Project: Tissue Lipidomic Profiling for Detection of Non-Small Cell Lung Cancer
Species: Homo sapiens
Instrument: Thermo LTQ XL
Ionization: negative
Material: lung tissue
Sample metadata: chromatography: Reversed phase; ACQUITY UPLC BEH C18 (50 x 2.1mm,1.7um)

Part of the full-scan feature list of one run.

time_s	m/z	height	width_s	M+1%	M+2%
139	144.055	5.5e4	6	-	-
139	830.517	5.3e4	8	-	-
139	159.974	4.9e4	14	-	-
139	403.305	4.9e4	9	-	-
139	457.225	4.2e4	8	-	-
140	495.301	1.3e5	7	-	-
140	932.597	8.0e4	9	40	-
140	208.847	5.0e4	21	-	-
140	109.998	3.5e4	6	-	-
141	428.283	7.0e4	9	-	-
141	173.993	5.8e4	53	-	-
141	439.321	5.2e4	8	-	-
141	157.050	5.1e4	36	-	-
141	148.042	4.8e4	15	-	-
141	158.977	4.3e4	26	-	-
141	171.030	3.8e4	19	-	-
141	813.511	3.1e4	33	-	-
141	126.029	2.8e4	41	-	-
143	577.374	1.3e5	9	54	-
143	451.324	9.2e4	19	34	-
143	160.050	4.3e4	48	-	-
143	219.008	4.0e4	28	-	-
143	382.332	3.6e4	6	-	-
144	425.363	2.2e5	11	45	-
144	170.009	3.6e4	23	-	-
144	772.511	3.4e4	26	-	-
144	256.954	2.8e4	7	-	-
145	383.352	1.2e5	11	31	-
145	832.533	5.8e4	25	51	-
145	842.473	2.8e4	25	-	-
146	469.314	3.6e4	33	-	-
146	189.029	3.0e4	23	-	-
146	788.512	2.9e4	6	-	-
147	561.379	4.9e5	13	37	10
147	662.439	4.1e4	8	-	-
147	127.013	3.6e4	23	-	-
147	187.061	3.0e4	19	-	-
148	183.066	2.7e4	25	-	-
150	115.002	4.7e5	18	-	-
150	1074.915	8.2e4	9	-	-
150	137.034	5.6e4	117	-	-
150	511.308	4.8e4	12	-	-
150	758.497	4.8e4	9	58	-
150	151.039	2.9e4	36	-	-
150	540.350	2.7e4	20	-	-
151	141.019	5.5e4	15	-	-
151	194.010	3.8e4	35	-	-
151	110.023	3.2e4	39	-	-
152	472.345	3.2e5	8	29	-
152	446.330	2.6e5	11	26	-
152	136.998	2.4e5	5	-	-
152	181.050	3.3e4	33	-	-
153	858.549	6.9e4	25	60	-
153	141.019	4.7e4	20	-	-
153	411.347	3.1e4	9	-	-
153	112.988	2.8e4	9	-	-
154	582.413	5.6e4	15	42	-
154	608.429	4.8e4	11	-	-
154	215.993	3.1e4	32	-	-
155	580.361	1.4e5	18	-	-
155	407.168	5.2e4	34	-	-
155	427.321	3.1e4	11	-	-
155	150.990	3.1e4	32	-	-
157	492.345	4.2e5	12	30	-
157	667.061	4.0e4	39	-	-
157	226.977	3.2e4	31	-	-
157	222.897	3.1e4	18	-	-
158	518.360	8.3e4	13	33	-
158	125.023	3.6e4	35	-	-
159	657.375	5.6e4	8	-	-
159	884.564	3.3e4	20	-	-
159	159.001	3.1e4	28	-	-
160	606.378	7.9e4	13	-	-
160	581.365	5.4e4	18	-	-
160	987.619	3.1e4	8	86	-
161	579.359	9.1e4	11	-	-
161	224.802	7.2e4	39	-	-
161	145.014	3.4e4	17	-	-
161	771.499	3.2e4	17	-	-
161	127.038	2.6e4	11	-	-
163	225.012	1.2e5	88	-	-
163	135.019	4.7e4	21	-	-
164	607.384	2.2e5	12	35	-
165	132.866	3.4e5	15	-	-
165	911.567	7.3e4	8	74	-
165	109.039	5.8e4	41	-	-
165	494.360	4.2e4	12	-	-
165	933.534	3.1e4	13	-	-
166	136.998	2.3e5	15	-	-
166	636.375	8.2e4	9	28	-
166	634.444	6.7e4	14	-	-
166	544.376	5.8e4	9	-	-
166	171.019	4.9e4	46	-	-
167	226.800	5.9e4	40	-	-
167	155.035	4.2e4	39	-	-
167	144.990	3.6e4	35	-	-
167	328.293	2.9e4	6	-	-
167	201.040	2.8e4	5	-	-
167	124.039	2.7e4	42	-	-
168	489.252	2.9e5	11	36	-
168	142.040	5.8e4	48	-	-
168	359.153	4.9e4	8	-	-
168	427.215	4.5e4	14	-	-
168	156.065	3.6e4	34	-	-
168	167.035	3.2e4	34	-	-
170	559.216	3.2e5	11	36	16
170	1124.911	1.8e5	9	29	-
170	481.220	1.3e5	11	-	-
170	557.238	1.0e5	8	27	-
170	629.368	6.2e4	8	-	-
170	568.111	5.4e4	8	-	-
170	611.358	4.4e4	6	-	-
170	118.991	4.0e4	42	-	-
170	557.200	3.7e4	8	-	-
170	239.027	3.7e4	38	-	-
170	132.055	3.4e4	36	-	-
171	431.246	1.8e5	16	-	-
171	1078.906	5.9e4	8	-	-
171	573.319	4.9e4	13	-	-
171	192.004	3.1e4	38	-	-
171	145.086	3.0e4	24	-	-
173	923.505	6.1e4	16	65	-
173	162.981	5.7e4	45	-	-
173	533.216	2.7e4	9	-	-
174	256.954	4.3e4	27	-	-
174	163.907	4.3e4	22	-	-
175	862.580	3.6e4	7	-	-
177	1029.591	1.4e5	7	65	28
177	197.807	1.0e5	14	-	-
177	195.810	8.7e4	5	-	-
177	235.925	7.0e4	28	-	-
177	157.050	5.2e4	100	-	-
177	148.050	4.8e4	20	-	-
177	917.538	4.7e4	19	-	-
177	106.039	3.5e4	28	-	-
177	197.962	2.9e4	13	-	-
177	125.899	2.7e4	5	-	-
178	248.960	3.0e5	7	-	-
178	432.249	4.6e4	13	-	-
178	191.106	4.1e4	39	-	-
178	195.024	3.9e4	12	-	-
179	978.594	4.5e5	8	61	23
179	154.972	4.3e4	5	-	-
179	163.002	3.3e4	42	-	-
180	174.955	3.8e5	157	-	-
180	134.016	3.2e5	6	-	-
180	479.223	2.6e5	7	44	-
180	152.034	5.7e4	39	-	-
180	423.326	5.6e4	5	-	-
180	753.490	5.0e4	10	-	-
180	325.217	4.3e4	7	-	-
180	215.091	3.5e4	8	-	-
180	105.843	3.3e4	8	-	-
181	839.486	2.0e5	12	61	-
181	140.010	2.0e5	60	-	-
181	383.189	1.9e5	16	27	-
181	477.325	8.1e4	10	-	-
181	618.382	5.9e4	10	-	-
181	495.315	5.9e4	5	-	-
181	105.732	5.7e4	12	-	-
181	666.453	4.6e4	7	-	-
181	105.730	4.4e4	10	-	-
181	207.004	3.7e4	21	-	-
183	187.941	4.0e5	22	-	-
183	204.956	1.6e5	100	-	-
183	327.290	1.4e5	14	-	-
183	455.145	1.4e5	14	-	-
183	176.961	1.2e5	133	-	-
183	176.825	1.1e5	21	-	-
183	585.355	7.9e4	14	-	-
183	567.462	7.9e4	14	-	-
183	578.486	7.1e4	10	-	-
183	157.014	6.0e4	14	-	-
183	739.455	5.9e4	6	-	-
183	377.085	5.6e4	38	-	-
183	617.475	5.5e4	7	-	-
183	229.936	4.9e4	6	-	-
183	912.570	4.9e4	8	-	-
183	108.019	4.7e4	35	-	-
183	355.285	4.4e4	13	-	-
183	368.267	4.2e4	12	-	-
183	106.845	3.6e4	12	-	-
183	221.030	3.3e4	51	-	-
183	101.846	3.3e4	7	-	-
184	595.385	4.5e5	9	36	-
184	465.339	4.1e5	13	36	-
184	132.866	4.1e5	36	-	-
184	573.452	3.0e5	14	35	-
184	449.363	2.9e5	10	35	-
184	521.420	2.2e5	12	32	-
184	459.143	1.6e5	15	-	-
184	519.404	1.5e5	10	40	-
184	309.174	1.5e5	19	-	-
184	495.405	1.4e5	10	-	-
184	152.009	1.3e5	26	-	-
184	160.014	1.3e5	33	-	-
184	460.145	1.2e5	13	-	-
184	787.512	1.2e5	19	61	-
184	219.045	1.1e5	17	-	-
184	171.065	1.1e5	22	-	-
